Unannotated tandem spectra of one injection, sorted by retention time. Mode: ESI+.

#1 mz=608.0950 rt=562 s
strong (>30%): 99.0805 117.0908 175.1313 186.1240 215.1454 233.1746 244.1638 247.8276 248.1627 267.1774 273.1850 286.8630 302.2039 325.2221 389.2511 447.2906 505.3319 563.3781

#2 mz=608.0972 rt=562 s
strong (>30%): 99.0796 117.0900 157.1219 175.1311 186.1242 233.1753 247.8283 248.1632 267.1776 273.1871 286.8519 331.2028 380.2422 389.2536 409.2655 447.2914 505.3344 563.3739

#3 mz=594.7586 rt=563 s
strong (>30%): 81.0302 99.0784 108.0845 117.0899 137.1047 157.1193 166.1287 175.1328 186.1257 195.8056 233.1727 310.3106 389.2509 447.2949 505.3367
medium (5-30%): 87.0418 101.0935 244.1675

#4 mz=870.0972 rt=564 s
strong (>30%): 87.0429 710.6656 849.5754 850.0819 867.6160 870.1027
medium (5-30%): 115.0740 117.0895 175.1312 200.1183 207.1241 262.2528 273.1890 692.6572 821.0595 850.5785 866.5763 868.1081

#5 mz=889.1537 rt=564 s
strong (>30%): 99.0793 101.0949 117.0896 175.1310 215.1436 233.1738 244.1657 273.1870 302.2088 331.2282 389.2519 447.2939 563.3776 621.4189 679.4594 737.5021 795.5425 887.6019

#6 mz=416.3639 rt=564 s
strong (>30%): 151.0739 416.3667
medium (5-30%): 81.0671 90.0625 131.0853 135.0853 139.0782 149.0250 150.0655 153.0922 191.1045 193.1010 223.0944 229.1680 229.1956 248.8663 371.3181 401.3428

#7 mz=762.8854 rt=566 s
strong (>30%): 87.0433 99.0784 117.0904 157.1219 175.1323 389.2486 438.2903 447.2895 496.3224 505.3372 525.3516 563.3775 583.3908 621.4233 679.4567 737.4990 738.4971 762.8759

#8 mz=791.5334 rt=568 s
strong (>30%): 791.5334
medium (5-30%): 87.0439 99.0787 115.0734 157.1220 206.1400 291.2249 337.1053 445.2354 463.3115 747.5081 764.5495 769.5293 787.5471 789.0525 789.4955 789.5621
weak (<5%): 788.5884

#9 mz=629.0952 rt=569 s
strong (>30%): 629.0995
medium (5-30%): 117.0894 175.1331 325.2146 447.2800 627.4890
weak (<5%): 87.0432 186.1333 309.2213 380.2407 409.2605 496.3267 563.3788 609.4407 621.4230 625.9237 626.4934 627.4338

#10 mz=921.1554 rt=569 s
strong (>30%): 115.0736 117.0888 175.1290 186.1225 233.1742 244.1660 273.1940 291.2238 302.2106 321.9286 331.2263 389.2595 563.3804 677.9771 678.9774 789.9919 917.1214 917.6159

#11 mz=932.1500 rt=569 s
strong (>30%): 932.1484
medium (5-30%): 563.3768 929.1680 929.6754 930.1653 930.6382
weak (<5%): 117.0911 157.1037 175.1317 233.1703 389.2505 447.2976 505.3367 621.4250 737.4987 853.5815 911.6306 929.5350

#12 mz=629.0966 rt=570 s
strong (>30%): 629.0937
medium (5-30%): 99.0790 101.0958 117.0888 233.1763 267.1747 380.2507 389.2480 621.4163
weak (<5%): 81.0280 157.1170 197.1134 313.2074 325.2109 331.7306 447.2929 467.3198 503.3224

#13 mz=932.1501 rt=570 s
strong (>30%): 932.1500
medium (5-30%): 929.1694 929.6718 930.1755 930.6423
weak (<5%): 117.0887 389.2488 505.3345 563.3732 621.4243 679.4672 680.4656 737.5029 795.5445 853.5847 911.6299 928.1610 928.6536

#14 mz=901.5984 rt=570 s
strong (>30%): 901.5980
medium (5-30%): 87.0427 117.0881 878.6019 879.0952 899.1271 899.6235
weak (<5%): 81.0296 115.0736 175.1325 203.1264 273.1969 313.1981 447.2901 737.5059 795.5396 879.6016 898.9777

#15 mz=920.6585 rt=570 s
strong (>30%): 101.0947 117.0904 175.1325 233.1754 244.1667 273.1888 291.2168 563.3832 621.4194 679.4633 737.5018 916.6211 917.1220 917.6320
medium (5-30%): 215.1459 331.2206 505.3425 795.5438

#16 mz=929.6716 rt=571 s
strong (>30%): 929.6719
medium (5-30%): 99.0781 115.0763 117.0910 175.1339 389.2533 447.2948 505.3367 506.3336 563.3783 621.4165 679.4631 737.4999 738.5168 795.5544 796.5507 853.5981 921.1627

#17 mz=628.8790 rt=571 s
strong (>30%): 628.8812
medium (5-30%): 81.0459 117.1118 186.1589 247.8765 267.2280 438.3721
weak (<5%): 99.0988 175.1658 215.1873 233.2198 286.9113 305.9319 389.3255 447.3776 505.4289 621.5407 625.6182

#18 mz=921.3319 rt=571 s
strong (>30%): 117.1116 175.1664 233.2185 244.2128 273.2389 302.2657 447.3781 679.5910 737.6436 795.6915 916.7972 917.2985 917.8056
medium (5-30%): 87.0590 99.0981 101.1144 215.1854 563.4874

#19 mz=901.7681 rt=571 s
strong (>30%): 901.7689
medium (5-30%): 87.0584 878.7626 879.2621 899.2921 899.7952
weak (<5%): 99.0970 115.0957 117.1117 175.1642 200.1574 203.1641 229.1891 258.2122 316.2637 765.6474 879.7714 880.2895

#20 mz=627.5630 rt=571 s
strong (>30%): 81.0454 117.1128 175.1665 186.1591 244.2113 247.8741 248.2104 267.2242 273.2386 325.2779 389.3279 438.3735 447.3739 505.4300 563.4874 621.5356 625.5233 625.6160

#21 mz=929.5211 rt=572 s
strong (>30%): 929.5213
medium (5-30%): 117.1349 175.1969 233.2624 389.3979 447.4606 505.5250 563.5886 564.5933 621.6511 679.7183 737.7775 738.7917 795.8419 796.8492 853.9069 927.0338 927.5458

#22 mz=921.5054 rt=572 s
strong (>30%): 117.1340 157.1794 175.1975 215.2253 233.2619 273.2924 302.3233 447.4614 563.5917 621.6519 679.7185 737.7827 853.9040 916.9726 917.4717 917.9780
medium (5-30%): 101.1327 331.3521

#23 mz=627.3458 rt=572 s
strong (>30%): 99.1160 117.1355 157.1637 175.1991 186.1949 244.2617 247.9234 248.2599 267.2792 313.3158 389.3966 447.4605 467.4863 496.5258 505.5297 563.5919 621.6531 622.6606

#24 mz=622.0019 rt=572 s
strong (>30%): 81.0601 117.1338 186.1954 247.9234 267.2774 389.3990 447.4599 505.5301 618.9760 619.6093 619.6478
medium (5-30%): 99.1159 115.1169 175.1959 233.2655 273.2914 409.4181 619.3151

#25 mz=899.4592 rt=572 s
strong (>30%): 87.0756 899.4599
medium (5-30%): 88.0791 99.1201 117.1350 175.1992 331.3359 475.4663 842.2418 842.5677 849.9071 878.9286 879.4312 879.9233 895.4462 896.0507 896.9832 897.4869

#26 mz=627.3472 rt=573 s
strong (>30%): 81.0607 117.1340 175.1992 186.1946 215.2241 233.2640 247.9243 267.2784 286.9692 344.6977 371.3810 389.3982 447.4575 505.5288 554.5886 563.5909 621.6538 625.7372

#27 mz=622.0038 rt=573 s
strong (>30%): 81.0600 99.1170 117.1345 175.1979 215.2262 233.2618 244.2564 247.9223 248.2565 380.3884 389.3971 447.4600 467.4886 505.5255 618.9781 619.3145 619.6061 619.6583

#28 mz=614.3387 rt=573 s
strong (>30%): 81.0603 87.0762 101.1332 108.1264 115.1178 117.1348 137.1573 166.1899 175.1964 186.1960 215.2314 233.2650 447.4678 611.6203
medium (5-30%): 273.2932 389.3981 612.6213 612.6390

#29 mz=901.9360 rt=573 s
strong (>30%): 899.9652 901.9425
medium (5-30%): 87.0762 878.9311 879.4238 879.9402 899.4672
weak (<5%): 81.0618 99.1175 203.2021 313.3141 417.4039 737.7816 841.8921 842.2330 898.0021 898.4955 899.2966

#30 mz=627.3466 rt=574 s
strong (>30%): 81.0609 99.1173 117.1340 186.1950 215.2266 244.2587 247.9241 267.2791 273.2888 305.9869 389.3979 438.4571 447.4617 467.4889 505.5262 563.5907 621.6531 627.3445

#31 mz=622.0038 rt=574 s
strong (>30%): 81.0596 117.1351 175.1994 186.1935 233.2632 247.9209 267.2779 351.3605 389.3963 409.4194 438.4550 447.4581 505.5316 563.5910 618.9860 619.3194 619.6094 619.6512

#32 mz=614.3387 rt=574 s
strong (>30%): 87.0758 99.1143 108.1262 117.1338 137.1591 157.1820 175.2001 186.1938 215.2296 233.2653 273.2868 291.3286 447.4647 611.6181
medium (5-30%): 81.0608 185.1888 244.2583 563.5934

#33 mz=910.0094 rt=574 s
strong (>30%): 87.0755 99.1167 101.1334 115.1171 117.1338 157.1794 175.1990 233.2619 291.3242
medium (5-30%): 108.1266 159.1968 166.1887 204.2355 233.7704 262.2945 262.7984 291.8360 349.3910

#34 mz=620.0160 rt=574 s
strong (>30%): 81.0610 99.1173 117.1343 186.1928 215.2262 233.2635 247.9251 267.2786 302.3229 380.3847 380.8930 389.3948 409.4239 438.4558 447.4614 467.4868 505.5273 563.5882

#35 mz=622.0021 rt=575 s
strong (>30%): 81.0600 117.1341 157.1803 175.1983 186.1943 215.2270 247.9230 267.2788 273.2901 302.3223 389.3950 409.4246 438.4571 447.4631 467.4857 505.5298 563.5912 619.6036

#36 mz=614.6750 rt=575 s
strong (>30%): 81.0600 87.0756 99.1163 108.1255 115.1178 117.1337 137.1587 157.1828 166.1902 175.1960 186.1927 195.2209 195.8740 215.2316 233.2636 244.2567 389.4022 447.4616

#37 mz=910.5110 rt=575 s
strong (>30%): 117.1341 157.1816 159.1981 175.1978 233.2626 262.2915 291.3267
medium (5-30%): 87.0754 101.1326 108.1262 115.1168 166.1907 195.2215 204.2275 233.7672 262.7996 349.3903 407.4566

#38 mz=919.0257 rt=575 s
strong (>30%): 101.1328 117.1339 175.1986 186.1939 233.2602 244.2576 273.2904 302.3222 389.4005 447.4658 505.5280 563.5894 621.6548 679.7177 737.7841 795.8509 916.9733 917.4731

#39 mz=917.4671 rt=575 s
strong (>30%): 117.1339 175.1982 302.3228 447.4623 505.5281 563.5912 621.6541 679.7168 737.7822 917.4691
medium (5-30%): 101.1328 215.2265 244.2596 273.2905 331.3526 389.4006 795.8416 853.9122

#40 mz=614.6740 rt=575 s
strong (>30%): 81.0608 87.0762 108.1259 117.1340 137.1590 166.1915 175.1982 195.8779 215.2287 233.2613
medium (5-30%): 99.1152 115.1178 186.1918 244.2596 389.3997 505.5337 611.6198 612.1224

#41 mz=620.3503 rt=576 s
strong (>30%): 81.0605 99.1176 117.1339 215.2265 228.9043 233.2626 247.9232 273.2900 302.3232 331.3366 380.3898 389.3987 438.4533 447.4630 467.4846 467.9850 505.5283 563.5935

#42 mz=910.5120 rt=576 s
strong (>30%): 99.1158 101.1333 108.1259 115.1185 117.1340 166.1908 175.1969 204.2328 233.2646 262.2953 291.3249
medium (5-30%): 87.0760 137.1589 157.1803 159.1987 233.7672 262.7967 349.3916

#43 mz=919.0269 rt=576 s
strong (>30%): 101.1338 117.1350 175.1987 186.1957 215.2268 233.2644 244.2585 273.2916 302.3211 389.3992 505.5298 563.5934 621.6536 679.7183 737.7839 795.8431 916.9758 917.4741

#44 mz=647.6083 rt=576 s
strong (>30%): 337.2307 647.6142
medium (5-30%): 117.1348 255.0568 338.2359 645.7458
weak (<5%): 157.1804

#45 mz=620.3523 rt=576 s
strong (>30%): 81.0604 117.1343 157.1805 175.1998 186.1943 215.2286 244.2574 247.9241 248.2568 267.2781 273.2896 302.3286 380.3878 409.4248 438.4518 447.4625 467.4851 505.5300

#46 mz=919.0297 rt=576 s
strong (>30%): 99.1173 101.1339 115.1169 117.1344 175.1987 215.2275 244.2566 273.2916 302.3235 331.3540 447.4641 505.5284 621.6515 679.7179 737.7867 853.9101 916.9717 917.4745

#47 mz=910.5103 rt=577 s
strong (>30%): 87.0755 99.1165 101.1338 115.1164 117.1339 137.1575 175.1982 233.2612 291.3269
medium (5-30%): 108.1235 157.1826 159.1976 204.2323 262.2961 320.3603 349.3962 533.5327 908.9832

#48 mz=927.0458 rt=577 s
strong (>30%): 117.1338 175.1986 389.4001 447.4664 505.5279 563.5945 621.6542 622.6645 679.7200 680.7239 737.7842 738.7897 795.8459 796.8467 853.9126 911.9741
medium (5-30%): 87.0757 331.3357

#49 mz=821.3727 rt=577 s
strong (>30%): 764.4866 818.3902 821.3693
medium (5-30%): 81.0612 108.1286 157.1803 175.2018 231.2431 337.2273 764.8154 765.1486 765.4886 797.8578 798.3638 817.3816 817.8859 818.8881 819.3782

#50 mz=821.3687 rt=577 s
strong (>30%): 764.8159 818.3871 818.8843 821.3692
medium (5-30%): 115.1181 117.1345 157.1816 175.1984 233.2661 264.2798 293.3171 337.2256 764.4890 765.1550 765.5034 797.8672 798.3579 819.3882

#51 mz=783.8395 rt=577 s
strong (>30%): 782.1814 783.8328
medium (5-30%): 81.0598 87.0759 99.1160 115.1187 117.1358 341.3311 402.1063 438.4601 554.5930 563.5933 677.6938 765.1396 779.8242 780.5234 781.5104 781.8462

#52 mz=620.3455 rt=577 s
strong (>30%): 81.0611 117.1353 175.1995 215.2279 233.2619 244.2589 247.9240 267.2768 286.9675 302.3225 313.3201 389.3961 409.4180 438.4539 447.4662 467.4830 505.5254 554.5901

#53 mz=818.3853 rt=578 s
strong (>30%): 764.4875 765.1493 765.4837 797.8563 814.8541 815.3527 815.8743 816.3705 816.8828 818.3954
medium (5-30%): 115.1184 117.1335 233.2635 337.2281 338.2384 603.6433 764.8033 798.3585

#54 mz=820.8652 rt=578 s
strong (>30%): 818.8918 820.8665
medium (5-30%): 99.1157 157.1828 206.2150 337.2346 764.4853 764.8184 765.1559 765.4896 768.8199 798.8631 816.8792 817.8661 818.3910 819.3134
weak (<5%): 293.3105 817.3709

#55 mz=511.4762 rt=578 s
strong (>30%): 142.9938 508.7737 509.7778
medium (5-30%): 144.9895 160.1703 317.8300 379.0539 449.2095 460.3679 508.6596 508.7243 509.4503 509.5400 509.5965 509.6633
weak (<5%): 112.1181 184.9605 492.6962

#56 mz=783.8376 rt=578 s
strong (>30%): 783.8347
medium (5-30%): 87.0762 117.1369 118.1404 157.1781 175.1969 200.1962 233.2670 389.3892 445.4054 467.4949 563.5955 661.7030 737.7766 780.8265 781.5016 781.8380 782.1790

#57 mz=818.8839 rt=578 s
strong (>30%): 765.1526 814.8564 815.3633 815.8612 816.3685 818.8936
medium (5-30%): 81.0635 157.1818 651.7623 764.4835 764.8250 765.4896 766.1556 797.8698 798.8490 816.3013 816.8716 817.3792

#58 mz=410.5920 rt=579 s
strong (>30%): 94.1004 121.1084 145.1443 149.1468 149.1904 163.1720 163.2044 175.1751 191.1758 211.1940 213.8276 232.1351 261.2236 345.0994
medium (5-30%): 284.9120 387.0352

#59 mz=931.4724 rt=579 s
strong (>30%): 929.5239 931.4783
medium (5-30%): 87.0757 117.1334 175.1967 389.3989 447.4628 505.5274 563.5928 621.6542 679.7216 737.7827 795.8407 853.9132 907.9624 927.5312 928.4906 928.9995

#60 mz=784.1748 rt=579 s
strong (>30%): 784.1689
medium (5-30%): 87.0776 117.1340 175.1964 233.2640 438.4607 445.4042 467.4870 525.5520 554.5861 563.5966 737.7912 780.8539 781.5032 781.8306 781.9050 782.1866 782.5213

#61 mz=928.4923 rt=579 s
strong (>30%): 87.0764 99.1170 117.1346 175.1980 233.2660 389.4001 447.4636 505.5286 563.5874 621.6552 622.6570 679.7220 737.7810 795.8423 853.9047 911.9765 928.4946
medium (5-30%): 738.7874

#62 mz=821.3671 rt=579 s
strong (>30%): 818.3862 821.3716
medium (5-30%): 99.1167 157.1802 337.2370 429.4421 764.4968 764.8139 765.1457 765.4840 769.8346 797.8617 798.3299 798.8552 817.8810 818.2830 818.8796 819.4040

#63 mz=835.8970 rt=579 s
strong (>30%): 835.8964
medium (5-30%): 99.1197 101.1316 117.1365 215.2300 331.3531 364.0483 438.4497 438.9603 447.4624 467.4828 583.6241 679.7233 784.1682 784.5010 795.8536 833.4170 833.9271

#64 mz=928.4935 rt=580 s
strong (>30%): 87.0762 679.7188 928.4989
medium (5-30%): 101.1348 117.1342 175.1991 244.2561 447.4695 505.5307 563.5889 621.6472 737.7870 795.8494 853.9184 907.9514 908.4533 926.0170 926.5205

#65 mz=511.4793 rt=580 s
strong (>30%): 142.9924 508.7748 509.6983
medium (5-30%): 77.8780 133.1495 175.0789 508.6939 509.4066 509.4505 509.6534 509.7695 511.4750
weak (<5%): 142.9320 149.1882 183.1446 243.3031 282.1960 282.2995

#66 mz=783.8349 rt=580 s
strong (>30%): 783.8383
medium (5-30%): 87.0769 115.1190 117.1350 175.1981 345.0373 445.4022 505.5257 776.8320 781.5301 781.8438 782.1882
weak (<5%): 81.0598 100.1205 258.7613 525.5514 526.0630 583.6194

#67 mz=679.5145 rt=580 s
strong (>30%): 337.2336 365.2753
medium (5-30%): 338.2339 366.2786 677.6661
weak (<5%): 142.9933

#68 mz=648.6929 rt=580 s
strong (>30%): 337.2326 648.6863
medium (5-30%): 338.2402
weak (<5%): 117.1322

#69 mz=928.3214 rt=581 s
strong (>30%): 87.0595 928.3188
medium (5-30%): 117.1140 175.1681 203.1660 447.3744 505.4263 563.4828 621.5420 679.5949 737.6492 795.6976 853.7494 907.7897 908.2924 908.7991 925.8360 926.3376

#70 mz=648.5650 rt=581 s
strong (>30%): 337.1682 648.5669
medium (5-30%): 338.1692 646.5651
weak (<5%): 186.1604 267.2373

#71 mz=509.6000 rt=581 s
strong (>30%): 142.9641 254.2967 282.3325 509.6043
medium (5-30%): 160.9781 225.2754 253.3135 255.3021 271.3271 281.3478 283.3392 299.3209 299.3623 310.3672 365.1828 491.5922 507.4263
weak (<5%): 283.2128

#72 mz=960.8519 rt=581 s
strong (>30%): 960.8501
medium (5-30%): 958.3787 958.8696
weak (<5%): 87.0593 99.0968 117.1109 157.1391 175.1654 337.1714 369.9798 447.3773 621.5360 853.7755 911.8002 931.8319 957.8537 958.1699 958.5178

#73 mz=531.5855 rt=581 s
strong (>30%): 531.5877
weak (<5%): 154.0815 167.0698 179.1087 188.0995 192.9399 331.2518 337.1678 362.0579 365.1965 374.3065 398.0018 500.8457 511.3759 515.4550 528.3265 528.5417 529.4963

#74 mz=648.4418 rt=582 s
strong (>30%): 337.1052 648.4443
medium (5-30%): 215.1458 267.1783 305.8749 338.1088
weak (<5%): 99.0806 101.0967 117.0908 186.1217 233.1740 505.3312 646.4203 646.4586 646.9171

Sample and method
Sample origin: Homo sapiens
Mass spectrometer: maXis
Sample: material: feces
Project: Danone fermentation study
